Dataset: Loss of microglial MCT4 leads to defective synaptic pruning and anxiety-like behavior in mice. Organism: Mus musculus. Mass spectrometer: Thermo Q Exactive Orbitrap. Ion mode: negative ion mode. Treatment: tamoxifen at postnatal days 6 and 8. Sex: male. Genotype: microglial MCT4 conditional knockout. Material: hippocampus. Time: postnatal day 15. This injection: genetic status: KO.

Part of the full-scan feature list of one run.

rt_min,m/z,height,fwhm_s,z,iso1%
1.90,624.314,2.5e4,3,-,-
1.90,522.283,1.8e4,3,-,-
1.90,707.676,1.4e4,2,-,-
1.90,337.184,1.3e4,3,-,-
1.91,353.199,9.0e4,3,-,-
1.91,393.171,1.4e4,2,-,-
1.91,332.174,7.8e3,2,-,-
1.91,150.001,8.1e4,2,-,-
1.91,708.347,7.7e4,3,3,116
1.91,221.153,3.9e4,2,-,-
1.91,211.133,1.3e4,2,-,-
1.91,343.212,1.3e4,3,-,-
1.91,291.160,1.0e4,2,-,-
1.91,168.029,7.8e3,2,-,-
1.91,359.119,6.7e3,9,-,-
1.91,298.123,6.1e3,4,-,-
1.91,315.145,5.4e3,8,-,-
1.91,113.988,4.2e3,3,-,-
1.92,155.107,8.8e3,3,-,-
1.92,375.166,6.4e3,5,-,-
1.92,153.991,6.2e3,4,-,-
1.93,307.194,9.2e4,2,-,-
1.93,599.320,7.2e4,2,-,-
1.93,329.288,3.5e4,10,1,22
1.93,213.149,2.8e4,8,-,-
1.93,311.117,2.5e4,10,-,-
1.93,152.034,2.4e4,3,-,-
1.93,462.299,1.7e4,5,-,-
1.93,564.330,1.3e4,3,-,-
1.93,403.196,1.1e4,2,-,-
1.93,353.216,1.0e4,3,-,-
1.93,132.866,9.9e3,9,-,-
1.93,279.091,6.9e3,11,-,-
1.93,257.139,5.9e3,4,-,-
1.93,269.175,5.7e3,5,-,-
1.93,371.225,5.5e3,6,-,-
1.93,528.309,5.2e3,7,-,-
1.93,241.217,5.1e3,9,-,-
1.93,373.186,4.7e3,6,-,-
1.94,524.299,3.0e4,3,1,37
1.94,215.165,1.9e4,3,-,-
1.94,664.347,1.8e4,3,-,-
1.95,321.210,4.7e4,2,-,-
1.95,417.210,2.1e4,2,-,-
1.95,227.165,7.5e3,8,-,-
1.95,375.273,7.3e3,4,-,-
1.95,417.267,6.1e3,16,-,-
1.95,253.217,5.7e3,16,-,-
1.95,776.581,4.8e3,10,-,-
1.96,608.320,3.0e4,4,1,34
1.96,804.575,1.9e4,13,1,48
1.96,790.559,1.6e4,11,1,51
1.96,761.581,1.1e4,10,-,-
1.96,802.561,1.1e4,10,-,-
1.96,844.607,9.2e3,11,1,51
1.96,704.377,9.2e3,3,-,-
1.96,355.089,7.2e3,6,-,-
1.96,285.207,7.0e3,9,-,-
1.96,447.171,6.8e3,11,-,-
1.96,816.575,6.3e3,12,-,-
1.96,236.096,4.7e3,10,-,-
1.96,377.272,4.5e3,13,-,-
1.97,634.336,2.5e4,3,1,38
1.97,267.109,1.4e4,9,-,-
1.97,818.591,1.4e4,10,1,47
1.97,437.267,9.2e3,4,-,-
1.97,421.262,8.4e3,14,-,-
1.97,229.180,7.7e3,4,-,-
1.97,101.944,7.5e3,3,-,-
1.97,343.106,6.7e3,8,-,-
1.97,102.000,6.6e3,3,-,-
1.97,790.596,6.5e3,7,-,-
1.97,636.351,5.6e3,2,-,-
1.97,284.267,4.6e3,11,-,-
1.97,133.990,4.6e3,7,-,-
1.97,622.336,4.4e3,3,-,-
1.97,273.134,4.4e3,4,-,-
1.97,928.480,4.2e3,3,-,-
1.97,229.144,3.4e3,3,-,-
1.97,774.530,3.3e3,7,-,-
1.97,429.180,8.3e4,13,1,27
1.97,357.122,7.5e4,10,1,21
1.97,282.207,6.0e4,4,1,15
1.97,411.169,5.0e4,29,1,23
1.97,221.103,3.4e4,14,-,-
1.97,443.195,3.0e4,11,1,26
1.97,371.138,2.9e4,14,1,27
1.97,776.544,1.9e4,12,1,48
1.97,788.545,1.6e4,9,1,42
1.97,281.124,1.3e4,10,-,-
1.97,931.493,1.3e4,3,2,86
1.97,489.146,1.2e4,14,1,27
1.97,271.192,1.0e4,3,-,-
1.97,341.091,8.7e3,10,-,-
1.97,149.993,7.2e3,11,-,-
1.97,419.283,6.7e3,15,-,-
1.97,648.352,6.4e3,2,-,-
1.97,191.107,6.2e3,3,-,-
1.97,375.259,5.6e3,4,-,-
1.97,347.094,5.5e3,10,-,-
